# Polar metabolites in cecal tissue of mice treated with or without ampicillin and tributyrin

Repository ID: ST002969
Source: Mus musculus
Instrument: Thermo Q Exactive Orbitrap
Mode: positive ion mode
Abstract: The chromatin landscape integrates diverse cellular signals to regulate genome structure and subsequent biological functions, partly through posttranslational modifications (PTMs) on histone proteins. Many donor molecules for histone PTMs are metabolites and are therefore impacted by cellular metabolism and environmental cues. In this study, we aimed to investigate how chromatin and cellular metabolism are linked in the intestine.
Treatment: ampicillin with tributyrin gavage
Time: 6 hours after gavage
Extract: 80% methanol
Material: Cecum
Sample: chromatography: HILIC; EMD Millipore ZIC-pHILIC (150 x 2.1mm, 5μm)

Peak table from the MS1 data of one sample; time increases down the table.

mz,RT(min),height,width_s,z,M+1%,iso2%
556.137,18.40,6.1e4,15,1,21,-
78.956,18.46,1.2e5,32,-,-,-
174.886,18.52,1.8e5,16,-,-,-
212.842,18.52,1.7e5,16,-,-,-
576.700,18.53,7.1e4,21,-,-,-
115.086,18.56,1.9e5,27,-,-,-
314.787,18.56,1.5e5,19,-,-,-
376.788,18.56,1.2e5,19,-,-,-
278.830,18.56,1.0e5,16,-,-,-
98.926,18.56,9.3e4,19,-,-,-
262.852,18.56,5.8e4,14,-,-,-
276.831,18.59,3.0e5,18,-,-,-
234.840,18.59,1.1e5,19,-,-,-
116.070,18.62,6.9e5,33,1,7,-
100.075,18.62,4.3e5,12,-,-,-
232.842,18.62,4.1e5,18,-,-,-
138.919,18.62,3.7e5,21,-,-,-
72.979,18.62,1.4e5,12,-,-,-
260.837,18.62,1.3e5,18,-,-,-
334.012,18.62,1.0e5,25,-,-,-
332.162,18.62,1.0e5,38,1,19,-
180.871,18.62,9.8e4,19,-,-,-
90.055,18.65,5.0e5,19,-,-,-
79.990,18.65,3.5e5,31,-,-,-
139.098,18.65,2.1e5,163,-,-,-
106.950,18.65,1.6e5,6,-,-,-
268.946,18.65,8.6e4,12,-,-,-
198.923,18.65,6.7e4,31,-,-,-
140.917,18.65,6.1e4,21,-,-,-
298.813,18.68,1.8e5,10,-,-,-
243.981,18.68,1.7e5,27,-,-,-
360.814,18.68,8.3e4,12,-,-,-
300.829,18.68,8.0e4,12,-,-,-
156.042,18.68,7.3e4,34,-,-,-
210.089,18.68,6.6e4,29,-,-,-
246.861,18.68,6.2e4,10,-,-,-
216.868,18.72,5.4e5,12,-,-,-
244.863,18.72,2.1e5,12,-,-,-
260.858,18.72,2.0e5,12,-,-,-
218.866,18.72,1.2e5,12,-,-,-
